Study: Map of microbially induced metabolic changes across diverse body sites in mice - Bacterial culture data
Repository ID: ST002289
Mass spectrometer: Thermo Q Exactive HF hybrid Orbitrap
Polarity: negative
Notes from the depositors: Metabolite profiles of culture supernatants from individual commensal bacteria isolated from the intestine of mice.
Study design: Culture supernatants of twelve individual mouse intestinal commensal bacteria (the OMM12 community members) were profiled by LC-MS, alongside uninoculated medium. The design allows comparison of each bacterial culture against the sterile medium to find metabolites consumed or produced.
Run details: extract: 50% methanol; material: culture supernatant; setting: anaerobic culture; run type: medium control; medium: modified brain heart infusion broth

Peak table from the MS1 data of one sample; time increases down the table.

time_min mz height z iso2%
6.75 215.867 3.1e4 - -
6.75 299.972 2.8e4 - -
6.75 248.032 1.9e4 - -
6.75 310.000 1.7e4 - -
6.75 160.828 1.3e4 - -
6.75 162.825 1.2e4 - -
6.77 92.944 9.8e4 - -
6.77 162.877 6.2e4 - -
6.77 183.847 4.8e4 - -
6.77 84.009 3.5e4 - -
6.78 279.108 8.6e4 1 -
6.78 336.787 8.4e4 - -
6.78 292.805 6.1e4 - -
6.78 380.030 5.8e4 - -
6.78 334.790 5.5e4 - -
6.78 236.844 4.1e4 - -
6.78 185.844 3.8e4 - -
6.78 300.045 3.8e4 - -
6.78 410.719 2.8e4 - -
6.78 102.976 2.7e4 - -
6.78 506.624 2.5e4 - -
6.78 556.311 2.3e4 - -
6.78 286.139 1.9e4 - -
6.78 420.748 1.8e4 - -
6.78 340.781 1.8e4 - -
6.78 321.074 1.8e4 - -
6.78 290.016 1.7e4 - -
6.78 120.928 1.6e4 - -
6.78 402.777 1.6e4 - -
6.78 497.943 1.6e4 - -
6.78 377.121 1.5e4 - -
6.78 148.952 1.3e4 - -
6.78 317.040 1.3e4 - -
6.78 302.149 1.3e4 - -
6.78 472.671 1.3e4 - -
6.78 174.860 1.1e4 - -
6.79 222.867 6.3e4 - -
6.79 300.119 5.8e4 - -
6.79 234.847 4.9e4 - -
6.79 394.745 3.9e4 - -
6.79 341.145 2.5e4 - -
6.79 336.095 2.2e4 - -
6.79 204.042 2.1e4 - -
6.79 406.771 1.9e4 - -
6.79 92.922 1.7e4 - -
6.79 525.246 1.4e4 - -
6.79 298.061 1.2e4 - -
6.79 206.039 1.1e4 - -
6.79 528.633 1.1e4 - -
6.80 294.802 8.2e4 - -
6.80 338.784 5.3e4 - -
6.80 237.100 4.7e4 - -
6.80 352.761 4.3e4 - -
6.80 396.742 3.7e4 - -
6.80 452.703 2.8e4 - -
6.80 489.270 2.7e4 - -
6.80 392.748 2.6e4 - -
6.80 119.946 2.4e4 - -
6.80 454.701 2.3e4 - -
6.80 633.322 2.1e4 - -
6.80 468.677 1.8e4 - -
6.80 456.697 1.7e4 - -
6.80 164.909 1.7e4 - -
6.80 478.706 1.4e4 - -
6.80 398.739 1.3e4 - -
6.80 364.786 1.3e4 - -
6.80 261.079 1.1e4 - -
6.80 308.779 1.1e4 - -
6.81 162.912 1.1e5 - -
6.81 344.818 4.8e4 - -
6.81 366.178 4.1e4 - -
6.81 296.799 3.8e4 - -
6.81 337.017 3.0e4 - -
6.81 404.774 2.6e4 - -
6.81 360.792 2.2e4 - -
6.81 282.822 2.1e4 - -
6.81 174.864 1.9e4 - -
6.81 292.924 1.8e4 - -
6.81 290.927 1.6e4 - -
6.81 408.722 1.4e4 - -
6.81 74.962 1.4e4 - -
6.81 368.175 1.3e4 - -
6.81 480.703 1.1e4 - -
6.81 418.751 1.1e4 - -
6.81 512.659 1.1e4 - -
6.82 280.825 1.1e5 - -
6.82 330.202 8.3e4 - -
6.82 315.035 7.4e4 - -
6.82 235.108 6.6e4 1 -
6.82 453.192 4.9e4 - -
6.82 348.812 3.5e4 - -
6.82 317.032 2.2e4 - -
6.82 306.828 2.1e4 - -
6.82 394.975 1.7e4 - -
6.82 130.874 1.6e4 - -
6.82 271.084 1.6e4 - -
6.82 455.189 1.5e4 - -
6.82 420.208 1.3e4 - -
6.82 339.014 1.1e4 - -
6.82 388.160 1.1e4 - -
6.83 128.877 9.9e4 - -
6.84 257.956 8.1e4 - -
6.84 92.911 6.3e4 - -
6.84 279.058 2.3e4 - -
6.84 462.732 1.4e4 - -
6.84 324.019 1.2e4 - -
6.85 417.216 7.8e4 1 -
6.85 188.045 7.1e4 - -
6.85 419.205 5.2e4 - -
6.85 351.076 2.8e4 - -
6.85 102.937 2.7e4 - -
6.85 146.982 2.5e4 - -
6.85 190.042 2.1e4 - -
6.85 325.064 1.8e4 - -
6.85 499.145 1.8e4 - -
6.85 421.202 1.6e4 - -
6.85 416.800 1.4e4 - -
6.85 351.107 1.3e4 - -
6.85 470.764 1.2e4 - -
6.85 501.142 1.1e4 - -
6.85 168.875 1.1e4 - -
6.85 104.933 1.1e4 - -
6.86 283.162 1.0e5 - -
6.86 529.283 8.2e4 - -
6.86 293.149 7.7e4 1 -
6.86 451.215 7.7e4 1 -
6.86 364.197 7.2e4 - -
6.86 441.186 7.1e4 1 31
6.86 354.847 6.4e4 - -
6.86 356.844 6.3e4 - -
6.86 290.854 5.5e4 - -
6.86 346.815 5.4e4 - -
6.86 388.062 5.1e4 - -
6.86 314.860 4.7e4 - -
6.86 422.834 3.5e4 - -
6.86 424.831 3.3e4 - -
6.86 310.149 3.3e4 - -
6.86 267.984 3.1e4 - -
6.86 296.064 3.0e4 - -
6.86 157.870 2.9e4 - -
6.86 372.818 2.7e4 - -
6.86 414.803 2.6e4 - -
6.86 370.821 2.6e4 - -
6.86 412.806 2.4e4 - -
6.86 318.119 2.0e4 - -
6.86 390.059 1.8e4 - -
6.86 430.776 1.7e4 - -
6.86 482.790 1.6e4 - -
6.86 428.779 1.6e4 - -
6.86 509.173 1.5e4 - -
6.86 347.045 1.4e4 - -
6.86 432.773 1.4e4 - -
6.86 472.761 1.3e4 - -
6.86 446.020 1.3e4 - -
6.86 517.184 1.1e4 - -
6.87 459.226 1.1e5 1 -
6.87 312.863 8.5e4 - -
6.87 380.850 4.4e4 - -
6.87 232.896 3.0e4 - -
6.87 300.883 2.9e4 - -
6.87 490.821 2.2e4 - -
6.87 415.200 2.1e4 - -
6.87 519.202 2.0e4 - -
6.87 186.917 1.9e4 - -
6.87 438.808 1.9e4 - -
6.87 492.819 1.8e4 - -
6.87 358.841 1.8e4 - -
6.87 456.049 1.7e4 - -
6.87 480.793 1.6e4 - -
6.87 306.844 1.4e4 - -
6.87 426.828 1.2e4 - -
6.87 384.225 1.2e4 - -
6.87 328.837 1.1e4 - -
6.87 322.152 1.1e4 - -
6.87 212.967 1.1e4 - -
6.88 254.904 9.4e4 - -
6.88 155.009 7.8e4 - -
6.88 366.873 7.4e4 - -
6.88 111.020 7.4e4 - -
6.88 432.863 6.0e4 - -
6.88 286.176 4.9e4 1 -
6.88 227.139 3.9e4 - -
6.88 434.860 3.5e4 - -
6.88 448.837 3.3e4 - -
6.88 586.239 3.2e4 1 39
6.88 247.111 3.1e4 - -
6.88 450.834 2.4e4 - -
6.88 336.166 2.3e4 - -
6.88 440.805 2.3e4 - -
6.88 159.868 2.3e4 - -
6.88 374.831 1.7e4 - -
6.88 518.821 1.5e4 - -
6.88 392.006 1.2e4 - -
6.88 654.226 1.1e4 - -
6.88 396.824 1.1e4 - -
6.88 375.908 1.0e4 - -
6.89 248.886 2.9e4 - -
6.89 500.850 2.6e4 - -
6.89 382.847 2.6e4 - -
6.89 229.155 1.9e4 - -
